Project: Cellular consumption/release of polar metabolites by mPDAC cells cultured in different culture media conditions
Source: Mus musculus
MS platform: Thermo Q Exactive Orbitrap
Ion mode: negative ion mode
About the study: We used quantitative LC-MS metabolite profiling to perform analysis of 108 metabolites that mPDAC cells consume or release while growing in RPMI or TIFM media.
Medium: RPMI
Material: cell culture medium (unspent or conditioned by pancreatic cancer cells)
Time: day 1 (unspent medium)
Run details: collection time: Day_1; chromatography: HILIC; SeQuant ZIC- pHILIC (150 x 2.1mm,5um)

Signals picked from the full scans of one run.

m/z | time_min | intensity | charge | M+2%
407.905 | 12.89 | 2.9e4 | - | -
140.073 | 12.89 | 2.3e4 | - | -
629.057 | 12.89 | 2.3e4 | - | -
423.939 | 12.89 | 1.9e4 | - | -
156.068 | 12.91 | 1.9e4 | - | -
86.685 | 12.93 | 1.8e4 | - | -
501.175 | 12.95 | 2.6e4 | - | -
638.228 | 12.95 | 2.5e4 | - | -
104.528 | 12.95 | 2.2e4 | - | -
100.005 | 12.95 | 2.0e4 | - | -
130.088 | 12.95 | 1.8e4 | - | -
119.036 | 12.97 | 1.8e4 | - | -
159.496 | 12.97 | 1.8e4 | - | -
94.972 | 12.99 | 5.5e4 | - | -
306.050 | 12.99 | 3.0e4 | - | -
172.939 | 12.99 | 2.8e4 | - | -
171.076 | 12.99 | 1.9e4 | - | -
311.066 | 12.99 | 1.8e4 | - | -
140.979 | 12.99 | 1.8e4 | - | -
136.937 | 13.01 | 3.8e4 | - | -
154.063 | 13.01 | 3.3e4 | - | -
86.025 | 13.01 | 2.2e4 | - | -
91.023 | 13.01 | 2.2e4 | - | -
523.371 | 13.01 | 2.1e4 | - | -
135.046 | 13.01 | 2.1e4 | - | -
310.067 | 13.03 | 1.4e5 | - | -
172.951 | 13.03 | 7.0e4 | - | -
115.004 | 13.03 | 4.1e4 | - | -
307.047 | 13.03 | 2.3e4 | - | -
159.067 | 13.03 | 2.1e4 | - | -
388.045 | 13.03 | 2.1e4 | - | -
553.926 | 13.03 | 2.1e4 | - | -
235.923 | 13.03 | 2.0e4 | - | -
350.359 | 13.03 | 1.9e4 | - | -
285.156 | 13.03 | 1.8e4 | - | -
172.967 | 13.05 | 5.4e4 | - | -
350.365 | 13.05 | 1.9e4 | - | -
172.953 | 13.07 | 6.7e4 | - | -
172.971 | 13.07 | 4.7e4 | - | -
383.028 | 13.07 | 4.0e4 | - | -
140.920 | 13.07 | 3.7e4 | - | -
172.949 | 13.07 | 2.5e4 | - | -
118.052 | 13.07 | 2.3e4 | - | -
234.930 | 13.07 | 2.2e4 | - | -
215.965 | 13.07 | 2.1e4 | - | -
81.046 | 13.07 | 2.1e4 | - | -
154.088 | 13.07 | 2.0e4 | - | -
138.989 | 13.09 | 1.1e5 | - | -
334.101 | 13.09 | 2.2e4 | - | -
215.067 | 13.09 | 2.1e4 | - | -
138.021 | 13.11 | 2.3e4 | - | -
236.955 | 13.13 | 5.6e4 | - | -
94.991 | 13.13 | 4.1e4 | - | -
127.012 | 13.15 | 2.1e4 | - | -
257.926 | 13.15 | 2.1e4 | - | -
241.967 | 13.15 | 1.8e4 | - | -
94.994 | 13.17 | 7.2e4 | - | -
112.041 | 13.19 | 2.4e4 | - | -
139.977 | 13.19 | 2.0e4 | - | -
99.009 | 13.19 | 1.8e4 | - | -
265.150 | 13.19 | 1.8e4 | - | -
160.951 | 13.21 | 1.9e4 | - | -
115.922 | 13.23 | 2.6e4 | - | -
147.041 | 13.23 | 2.6e4 | - | -
435.134 | 13.23 | 2.4e4 | - | -
172.980 | 13.23 | 2.4e4 | - | -
553.868 | 13.23 | 2.2e4 | - | -
523.380 | 13.23 | 2.1e4 | - | -
112.986 | 13.23 | 2.0e4 | - | -
436.138 | 13.25 | 2.0e5 | - | -
312.901 | 13.25 | 7.5e4 | - | -
172.971 | 13.25 | 4.8e4 | - | -
159.552 | 13.27 | 3.6e4 | - | -
217.565 | 13.29 | 2.0e4 | - | -
154.967 | 13.31 | 9.1e4 | - | -
480.155 | 13.31 | 7.4e4 | - | -
330.864 | 13.31 | 4.1e4 | - | -
220.938 | 13.31 | 3.1e4 | - | -
95.985 | 13.31 | 1.8e4 | - | -
172.971 | 13.33 | 4.4e4 | - | -
364.892 | 13.33 | 3.0e4 | - | -
234.916 | 13.33 | 2.7e4 | - | -
412.094 | 13.33 | 2.7e4 | - | -
294.890 | 13.33 | 2.5e4 | - | -
164.037 | 13.33 | 2.2e4 | - | -
127.949 | 13.33 | 2.1e4 | - | -
286.914 | 13.35 | 1.6e5 | - | -
332.862 | 13.35 | 4.3e4 | - | -
115.004 | 13.35 | 4.2e4 | - | -
343.066 | 13.35 | 1.8e4 | - | -
288.911 | 13.37 | 7.5e4 | - | -
142.918 | 13.37 | 4.2e4 | - | -
287.914 | 13.37 | 2.7e4 | - | -
115.922 | 13.37 | 2.5e4 | - | -
275.937 | 13.37 | 2.3e4 | - | -
159.609 | 13.37 | 1.9e4 | - | -
189.078 | 13.37 | 1.9e4 | - | -
371.871 | 13.39 | 2.7e4 | - | -
332.899 | 13.39 | 2.3e4 | - | -
360.891 | 13.39 | 2.2e4 | - | -
348.915 | 13.41 | 4.5e4 | - | -
414.879 | 13.41 | 4.4e4 | - | -
320.898 | 13.41 | 3.9e4 | - | -
489.070 | 13.41 | 2.9e4 | - | -
206.952 | 13.41 | 2.9e4 | - | -
474.845 | 13.41 | 2.5e4 | - | -
77.970 | 13.41 | 1.9e4 | - | -
335.087 | 13.41 | 1.9e4 | - | -
338.898 | 13.41 | 1.8e4 | - | -
194.941 | 13.44 | 4.5e4 | - | -
468.110 | 13.44 | 4.1e4 | - | -
159.548 | 13.44 | 3.7e4 | - | -
408.902 | 13.44 | 2.6e4 | - | -
499.153 | 13.44 | 2.0e4 | - | -
167.037 | 13.44 | 1.9e4 | - | -
264.910 | 13.44 | 1.8e4 | - | -
88.989 | 13.46 | 7.3e4 | - | -
80.917 | 13.46 | 6.1e4 | - | -
330.904 | 13.46 | 4.1e4 | - | -
467.144 | 13.46 | 2.5e4 | - | -
74.025 | 13.46 | 2.1e4 | - | -
463.934 | 13.46 | 2.0e4 | - | -
252.926 | 13.48 | 1.1e5 | - | -
255.883 | 13.48 | 2.9e4 | - | -
638.193 | 13.48 | 2.8e4 | - | -
423.934 | 13.48 | 2.1e4 | - | -
485.137 | 13.52 | 2.5e4 | - | -
372.868 | 13.52 | 2.4e4 | - | -
173.010 | 13.52 | 2.2e4 | - | -
105.039 | 13.52 | 2.0e4 | - | -
228.934 | 13.54 | 7.0e4 | - | -
89.044 | 13.54 | 3.1e4 | - | -
354.881 | 13.54 | 2.6e4 | - | -
172.938 | 13.54 | 2.0e4 | - | -
137.941 | 13.56 | 4.3e4 | - | -
562.861 | 13.56 | 3.3e4 | - | -
270.937 | 13.56 | 2.7e4 | - | -
133.034 | 13.56 | 1.9e4 | - | -
294.399 | 13.56 | 1.9e4 | - | -
464.161 | 13.56 | 1.9e4 | - | -
370.872 | 13.58 | 9.1e4 | - | -
134.974 | 13.58 | 3.4e4 | - | -
222.917 | 13.58 | 2.6e4 | - | -
341.004 | 13.58 | 2.0e4 | - | -
638.184 | 13.60 | 2.9e4 | - | -
140.073 | 13.60 | 2.0e4 | - | -
94.994 | 13.62 | 8.8e4 | - | -
104.004 | 13.62 | 3.2e4 | - | -
466.872 | 13.62 | 2.3e4 | - | -
407.905 | 13.64 | 3.8e4 | - | -
171.068 | 13.64 | 2.4e4 | - | -
426.893 | 13.64 | 1.9e4 | - | -
340.995 | 13.64 | 1.8e4 | - | -
343.066 | 13.64 | 1.8e4 | - | -
388.895 | 13.66 | 2.2e4 | - | -
662.390 | 13.66 | 2.1e4 | - | -
135.946 | 13.68 | 1.2e5 | - | -
241.059 | 13.68 | 7.2e4 | - | -
362.061 | 13.68 | 3.5e4 | - | -
277.933 | 13.68 | 1.9e4 | - | -
411.093 | 13.70 | 1.2e5 | - | -
94.972 | 13.70 | 3.0e4 | - | -
358.883 | 13.70 | 2.5e4 | - | -
140.979 | 13.70 | 2.4e4 | - | -
498.832 | 13.70 | 2.2e4 | - | -
396.868 | 13.70 | 2.1e4 | - | -
130.088 | 13.70 | 1.9e4 | - | -
150.032 | 13.72 | 2.2e4 | - | -
398.876 | 13.74 | 3.0e4 | - | -
484.883 | 13.76 | 8.9e4 | - | -
414.848 | 13.76 | 2.2e4 | - | -
172.967 | 13.78 | 4.7e4 | - | -
211.933 | 13.78 | 3.5e4 | - | -
314.850 | 13.78 | 2.9e4 | - | -
485.137 | 13.78 | 2.6e4 | - | -
212.930 | 13.78 | 2.4e4 | - | -
254.884 | 13.80 | 2.0e5 | - | -
252.886 | 13.80 | 1.8e5 | - | -
316.850 | 13.80 | 4.3e4 | - | -
253.885 | 13.80 | 2.5e4 | - | -
227.131 | 13.80 | 2.4e4 | - | -
350.863 | 13.82 | 4.6e4 | - | -
312.852 | 13.82 | 3.8e4 | - | -
340.933 | 13.82 | 1.9e4 | - | -
406.905 | 13.84 | 1.6e5 | - | -
209.936 | 13.84 | 7.2e4 | - | -
172.971 | 13.84 | 6.4e4 | - | -
209.069 | 13.84 | 2.5e4 | - | -
142.052 | 13.84 | 1.8e4 | - | -
90.020 | 13.84 | 1.8e4 | - | -
315.851 | 13.86 | 4.4e4 | - | -
133.925 | 13.86 | 2.3e4 | - | -
162.962 | 13.88 | 6.0e4 | - | -
318.851 | 13.88 | 5.8e4 | - | -
424.069 | 13.88 | 2.9e4 | - | -
320.853 | 13.88 | 2.7e4 | - | -
140.073 | 13.88 | 2.0e4 | - | -
350.360 | 13.88 | 1.9e4 | - | -
238.872 | 13.90 | 8.5e4 | - | -
239.873 | 13.90 | 5.3e4 | - | -
